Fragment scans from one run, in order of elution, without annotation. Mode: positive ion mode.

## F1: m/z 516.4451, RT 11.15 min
97.103 (1); 135.055 (1); 135.083 (1); 180.088 (1); 216.931 (1); 226.951 (4); 235.126 (1); 242.925 (4); 243.938 (2); 247.121 (1); 254.151 (2); 277.161 (1); 284.909 (1); 286.244 (1); 330.832 (1); 362.904 (1); 362.930 (1); 365.344 (1); 379.928 (2); 420.186 (1); 445.286 (2); 475.297 (1); 514.421 (2); 514.531 (4); 516.438 (100)

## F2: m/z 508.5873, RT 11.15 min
70.884 (2); 162.079 (2); 172.119 (2); 216.917 (2); 226.949 (3); 242.290 (2); 243.129 (1); 254.287 (2); 256.291 (2); 265.783 (2); 270.316 (3); 271.318 (2); 282.315 (2); 285.342 (2); 294.936 (2); 306.903 (1); 351.210 (2); 440.156 (2); 445.173 (1); 445.795 (2); 449.792 (2); 453.480 (2); 453.792 (1); 456.837 (1); 472.122 (1); 475.826 (2); 504.608 (2); 505.419 (1); 505.447 (2); 506.575 (3); 508.580 (100)

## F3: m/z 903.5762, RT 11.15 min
158.960 (14); 226.951 (29); 362.922 (22); 430.912 (16); 460.220 (11); 461.225 (10); 462.235 (19); 473.225 (16); 498.895 (15); 505.226 (11); 515.244 (35); 516.250 (21); 517.250 (14); 519.242 (16); 520.250 (31); 522.309 (11); 531.247 (18); 548.274 (26); 566.886 (13); 575.262 (71); 576.261 (38); 577.273 (13); 594.289 (14); 604.489 (15); 606.285 (11); 607.293 (13); 634.875 (22); 660.286 (13); 661.299 (100); 662.305 (94); 663.303 (29); 693.635 (11); 770.851 (16); 871.542 (19); 872.547 (11); 886.558 (14)

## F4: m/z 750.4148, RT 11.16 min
158.965 (8); 160.973 (8); 208.942 (6); 226.950 (10); 242.926 (8); 269.952 (6); 356.331 (6); 366.349 (6); 388.860 (7); 398.833 (6); 411.820 (8); 447.900 (16); 454.324 (6); 456.766 (7); 456.849 (9); 495.568 (6); 531.387 (7); 614.469 (7); 620.408 (7); 626.710 (7); 660.492 (6); 665.391 (8); 686.441 (9); 694.367 (11); 695.362 (8); 706.674 (6); 709.381 (100); 710.381 (57); 710.516 (9); 711.384 (57); 712.373 (39); 713.375 (8); 718.000 (8); 719.526 (6); 747.693 (8); 747.850 (9)

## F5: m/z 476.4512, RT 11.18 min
134.992 (87); 161.092 (91); 172.119 (67); 173.120 (83); 242.928 (80); 256.293 (85); 268.818 (80); 290.319 (100); 461.289 (80); 473.093 (80); 473.336 (78); 474.101 (63); 474.457 (52); 474.806 (70)

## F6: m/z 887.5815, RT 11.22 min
226.951 (6); 294.937 (1); 352.895 (1); 362.931 (2); 430.917 (1); 447.226 (1); 460.207 (1); 476.271 (1); 487.267 (1); 494.565 (1); 495.584 (1); 514.349 (1); 515.242 (4); 531.242 (1); 548.238 (1); 566.901 (2); 575.266 (3); 576.267 (2); 591.263 (2); 592.262 (2); 593.273 (2); 594.273 (2); 598.633 (1); 638.793 (1); 778.748 (1); 827.548 (4); 827.630 (1); 828.532 (3); 843.301 (1); 848.343 (1); 855.104 (1); 869.576 (2); 870.599 (1); 870.767 (1); 885.581 (2); 887.569 (100)

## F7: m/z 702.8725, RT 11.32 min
158.961 (22); 226.950 (74); 227.953 (5); 228.959 (6); 294.937 (9); 339.304 (5); 342.891 (6); 350.201 (5); 355.304 (6); 362.921 (38); 387.356 (5); 430.911 (100); 431.918 (22); 432.917 (5); 440.947 (5); 461.335 (5); 469.006 (5); 476.466 (5); 494.561 (6); 494.923 (6); 498.896 (29); 499.907 (7); 522.588 (5); 526.339 (5); 566.886 (29); 566.948 (5); 584.358 (5); 635.868 (8); 693.751 (5); 694.826 (6); 698.456 (5); 699.493 (6); 699.637 (14); 700.646 (8); 700.744 (7); 702.863 (9)

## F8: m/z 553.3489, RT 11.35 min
105.089 (4); 133.112 (4); 135.117 (5); 145.105 (4); 167.142 (4); 177.183 (4); 198.141 (4); 208.816 (4); 226.958 (4); 226.980 (4); 257.269 (4); 263.180 (4); 268.291 (3); 273.311 (3); 282.311 (4); 283.262 (4); 291.334 (5); 298.354 (4); 311.283 (4); 336.287 (5); 352.897 (5); 353.915 (4); 426.184 (4); 436.826 (4); 441.212 (12); 442.227 (11); 472.372 (4); 497.278 (100); 497.497 (4); 498.279 (43); 498.399 (4); 499.284 (17); 500.298 (5); 550.630 (17); 551.483 (4); 551.624 (10)

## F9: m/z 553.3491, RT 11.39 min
122.098 (11); 144.087 (10); 159.120 (8); 183.113 (9); 205.159 (9); 226.946 (11); 254.282 (8); 282.311 (9); 284.287 (8); 298.312 (10); 352.804 (13); 352.893 (9); 367.168 (10); 385.159 (11); 420.883 (11); 437.312 (8); 441.212 (22); 442.267 (9); 444.169 (9); 460.372 (7); 465.525 (8); 475.179 (9); 497.222 (11); 497.278 (100); 498.279 (32); 499.276 (13); 499.542 (8); 501.420 (8); 510.531 (8); 535.528 (8); 550.587 (15); 550.632 (34); 551.396 (8); 551.580 (12); 551.627 (17); 553.350 (5)

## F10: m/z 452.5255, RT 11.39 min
170.151 (47); 182.892 (41); 186.892 (51); 187.033 (100); 226.953 (58); 228.267 (49); 256.298 (51); 259.018 (43); 342.373 (42); 369.158 (44); 369.204 (41); 385.176 (30); 428.397 (60); 450.847 (39)

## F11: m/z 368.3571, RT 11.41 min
107.095 (11); 177.097 (15); 184.883 (12); 185.883 (14); 235.239 (14); 253.861 (12); 256.225 (15); 282.314 (100); 283.315 (56); 300.336 (11); 301.168 (13); 308.322 (19); 309.327 (20); 324.338 (11); 326.338 (45); 327.340 (24); 328.362 (11); 329.243 (12); 366.370 (13)

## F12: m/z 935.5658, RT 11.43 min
158.960 (26); 226.951 (100); 320.859 (42); 362.927 (41); 388.847 (22); 391.217 (19); 430.916 (46); 444.949 (21); 453.225 (25); 465.229 (50); 468.254 (19); 482.076 (23); 492.259 (22); 493.279 (25); 494.215 (20); 503.239 (33); 504.246 (24); 507.269 (26); 508.276 (28); 521.244 (24); 522.249 (20); 534.258 (84); 535.261 (25); 551.227 (26); 552.263 (31); 553.236 (24); 566.903 (26); 579.254 (54); 580.264 (30); 581.251 (26); 607.263 (29); 634.867 (29); 638.279 (23); 667.276 (33); 667.368 (22); 735.338 (25)

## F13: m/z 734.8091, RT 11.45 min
158.962 (22); 191.923 (9); 217.929 (8); 226.949 (100); 235.124 (8); 236.129 (8); 243.942 (10); 254.995 (10); 268.962 (9); 291.188 (9); 294.936 (14); 325.157 (8); 334.923 (10); 362.926 (46); 430.911 (65); 452.526 (9); 462.838 (8); 480.521 (10); 494.561 (17); 495.564 (6); 498.897 (12); 499.906 (8); 530.450 (8); 561.876 (11); 566.884 (19); 652.739 (8); 663.481 (7); 666.443 (8); 687.414 (7); 702.879 (5); 730.650 (8); 730.706 (6); 731.616 (6); 731.811 (7); 732.736 (12); 732.834 (8)

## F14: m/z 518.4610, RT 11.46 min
216.921 (28); 226.950 (100); 227.947 (25); 243.943 (37); 244.932 (40); 250.042 (26); 270.314 (74); 284.298 (28); 296.079 (29); 324.390 (31); 340.935 (27); 371.157 (26); 379.912 (28); 384.110 (28); 433.297 (29); 435.936 (26); 436.019 (30); 451.274 (26); 464.489 (28); 475.913 (33); 504.559 (32); 506.752 (30); 513.093 (35); 515.361 (66); 515.410 (49); 515.546 (32); 516.348 (78); 516.437 (76); 516.514 (74)

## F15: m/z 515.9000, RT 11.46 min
90.978 (42); 107.967 (44); 158.963 (100); 175.950 (44); 187.080 (40); 188.862 (42); 190.976 (40); 209.026 (47); 226.948 (67); 243.941 (82); 252.886 (55); 325.840 (40); 378.900 (40); 379.921 (57); 405.831 (43); 447.894 (44); 482.308 (40); 512.471 (47); 513.323 (42); 514.276 (40); 514.379 (45)

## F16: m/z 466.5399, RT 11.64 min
158.970 (7); 226.952 (7); 242.278 (6); 312.109 (6); 314.337 (4); 362.930 (9); 422.392 (7); 425.158 (7); 463.289 (6); 464.515 (5); 466.534 (100)

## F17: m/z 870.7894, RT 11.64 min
158.967 (13); 216.917 (8); 226.950 (100); 226.989 (10); 228.955 (8); 242.918 (8); 252.864 (7); 261.173 (9); 329.233 (8); 362.928 (21); 373.904 (9); 430.910 (24); 438.187 (8); 480.549 (7); 494.561 (6); 496.335 (8); 498.904 (11); 523.597 (8); 566.890 (29); 566.949 (7); 568.886 (14); 634.878 (7); 636.891 (7); 639.370 (9); 643.760 (8); 666.808 (7); 701.562 (8); 702.891 (9); 800.665 (7); 801.510 (7); 801.705 (6); 804.076 (9); 841.883 (7); 851.857 (10); 868.569 (24); 868.637 (8)

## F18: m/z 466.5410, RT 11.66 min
158.968 (58); 181.946 (50); 226.949 (100); 242.289 (65); 362.930 (50); 399.195 (53); 463.777 (64); 464.516 (60); 464.965 (58)

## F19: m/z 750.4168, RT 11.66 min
107.969 (8); 140.140 (9); 158.965 (16); 191.067 (10); 207.136 (8); 226.950 (18); 263.132 (8); 271.049 (8); 313.275 (9); 352.804 (9); 379.926 (9); 420.196 (8); 428.925 (9); 430.906 (8); 446.888 (8); 447.275 (8); 454.336 (12); 456.983 (9); 477.169 (8); 482.361 (9); 494.521 (8); 494.560 (9); 504.550 (9); 625.515 (9); 693.351 (27); 708.749 (9); 709.382 (100); 710.382 (49); 711.377 (77); 712.388 (16); 715.266 (9); 734.347 (8); 746.857 (8); 747.655 (10); 747.847 (9); 748.612 (10)

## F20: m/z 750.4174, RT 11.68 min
105.070 (6); 158.968 (9); 161.130 (9); 183.038 (7); 184.892 (8); 226.949 (16); 240.900 (8); 255.759 (6); 272.302 (9); 284.808 (7); 311.928 (5); 330.260 (7); 430.908 (11); 447.919 (7); 453.334 (8); 454.343 (16); 494.572 (19); 511.229 (6); 542.881 (7); 558.984 (7); 586.548 (7); 685.434 (8); 693.353 (9); 694.350 (9); 695.337 (9); 709.380 (100); 710.384 (46); 711.384 (43); 712.387 (19); 713.376 (5); 714.271 (7); 747.479 (7); 747.525 (9); 747.617 (6); 747.854 (7); 748.490 (5)

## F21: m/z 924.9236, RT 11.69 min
158.960 (8); 193.048 (7); 226.951 (28); 242.918 (6); 244.964 (6); 249.146 (7); 294.944 (7); 307.894 (6); 311.017 (6); 318.868 (6); 353.092 (7); 378.904 (6); 379.079 (7); 379.912 (6); 430.910 (10); 494.565 (100); 495.567 (20); 496.230 (7); 496.568 (16); 508.573 (8); 522.594 (6); 537.226 (6); 537.312 (6); 543.221 (15); 551.245 (10); 579.373 (6); 588.125 (7); 597.254 (7); 601.464 (6); 628.301 (6); 674.628 (6); 818.902 (6); 867.514 (6); 922.000 (17); 923.119 (6); 924.923 (7)

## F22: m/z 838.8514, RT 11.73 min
158.963 (25); 170.972 (7); 226.950 (100); 226.994 (9); 227.950 (10); 243.939 (9); 294.937 (11); 295.127 (7); 302.299 (8); 362.924 (32); 363.929 (12); 430.915 (39); 443.061 (8); 498.820 (7); 498.899 (17); 499.886 (12); 499.910 (7); 561.856 (7); 564.913 (8); 566.888 (54); 567.892 (16); 570.314 (7); 578.624 (7); 585.447 (10); 622.962 (7); 634.878 (42); 702.864 (59); 703.854 (9); 704.872 (9); 761.422 (8); 770.849 (9); 795.753 (8); 835.552 (28); 836.551 (15); 836.800 (8); 838.842 (19)

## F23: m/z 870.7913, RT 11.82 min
158.960 (32); 200.953 (8); 226.950 (100); 227.955 (7); 228.956 (8); 252.123 (8); 315.189 (8); 362.921 (23); 363.929 (8); 404.928 (8); 429.332 (8); 430.916 (17); 477.180 (7); 498.901 (23); 518.403 (9); 523.609 (9); 533.727 (8); 566.882 (13); 568.927 (7); 583.422 (8); 591.250 (8); 597.485 (8); 634.872 (24); 673.329 (7); 685.537 (10); 693.832 (7); 698.647 (12); 700.179 (8); 702.609 (9); 702.869 (16); 720.565 (8); 729.671 (8); 850.600 (8); 866.721 (8); 867.556 (14); 868.575 (7)

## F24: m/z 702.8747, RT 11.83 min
135.052 (7); 137.849 (6); 158.962 (12); 159.969 (6); 179.140 (7); 226.949 (100); 227.955 (5); 243.942 (6); 249.110 (8); 280.117 (7); 294.939 (8); 339.047 (7); 362.921 (28); 363.931 (9); 387.070 (8); 395.891 (6); 430.910 (85); 431.919 (18); 494.555 (10); 498.900 (18); 566.878 (35); 599.588 (7); 634.867 (11); 634.920 (7); 657.554 (6); 695.840 (7); 699.646 (5); 700.647 (6); 700.731 (7)

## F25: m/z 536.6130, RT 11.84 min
95.085 (9); 107.085 (8); 119.086 (8); 159.114 (9); 198.135 (8); 204.181 (8); 221.134 (8); 225.163 (9); 226.950 (25); 237.243 (10); 241.186 (8); 247.145 (8); 256.216 (9); 265.961 (13); 268.997 (9); 274.786 (9); 284.290 (10); 286.307 (8); 316.787 (7); 318.853 (7); 333.260 (10); 338.289 (10); 346.961 (7); 367.334 (8); 444.372 (31); 445.371 (13); 449.802 (9); 453.776 (11); 471.341 (8); 474.292 (8); 492.496 (10); 492.556 (12); 532.499 (8); 532.862 (9); 534.556 (17); 536.609 (100)

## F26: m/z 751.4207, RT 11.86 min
141.074 (9); 226.947 (15); 227.950 (8); 243.936 (8); 362.920 (15); 373.249 (7); 430.282 (8); 430.911 (7); 431.153 (7); 446.887 (7); 466.292 (7); 466.533 (7); 484.399 (8); 495.280 (7); 522.595 (13); 524.822 (9); 566.889 (8); 582.947 (7); 614.626 (7); 653.319 (7); 685.866 (10); 687.744 (7); 693.374 (9); 694.363 (7); 696.315 (7); 709.380 (100); 709.441 (9); 710.380 (46); 711.380 (42); 712.375 (20); 713.391 (16); 733.230 (7); 746.864 (8); 747.799 (7); 748.604 (9); 749.600 (8)

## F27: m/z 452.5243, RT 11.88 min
162.939 (7); 187.038 (7); 217.076 (9); 226.948 (8); 229.238 (8); 240.237 (8); 242.280 (5); 261.020 (7); 279.087 (8); 312.324 (9); 317.204 (11); 337.154 (8); 354.793 (10); 386.188 (9); 414.251 (7); 450.253 (9); 452.518 (100)

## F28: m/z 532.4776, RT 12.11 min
144.863 (15); 158.963 (32); 226.246 (16); 226.950 (100); 228.972 (18); 264.266 (15); 268.316 (17); 297.780 (16); 305.232 (12); 362.927 (18); 379.811 (17); 400.998 (15); 430.919 (19); 445.786 (15); 453.255 (17); 471.792 (17); 498.292 (17); 529.547 (13); 529.790 (15); 530.474 (13); 530.522 (23)

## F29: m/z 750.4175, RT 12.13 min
226.952 (1); 433.118 (1); 441.279 (1); 631.428 (1); 653.316 (3); 693.346 (6); 694.350 (4); 695.349 (3); 696.345 (2); 709.380 (100); 710.382 (50); 711.378 (52); 711.504 (2); 712.380 (27); 713.382 (6); 746.847 (1); 747.849 (1); 750.408 (2)

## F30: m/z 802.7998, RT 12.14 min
122.094 (14); 128.076 (10); 158.960 (23); 162.939 (12); 182.039 (8); 198.952 (8); 207.948 (9); 226.951 (100); 227.951 (10); 229.084 (10); 243.939 (8); 263.057 (10); 330.252 (9); 362.924 (38); 363.922 (8); 379.911 (9); 430.911 (56); 431.918 (14); 456.838 (8); 465.235 (8); 469.253 (8); 494.589 (10); 498.897 (39); 498.967 (8); 522.595 (11); 523.596 (15); 528.819 (8); 533.483 (8); 566.890 (18); 567.881 (9); 571.604 (9); 634.891 (8); 681.707 (9); 710.376 (9); 755.039 (10); 799.690 (17)

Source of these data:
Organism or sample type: Cyanobacteria
Instrument: maXis
Preparation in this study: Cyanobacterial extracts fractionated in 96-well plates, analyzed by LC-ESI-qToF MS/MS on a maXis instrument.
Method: LC-ESI-qToF MS/MS, maXis
Study: Cyanobacteria
Accession: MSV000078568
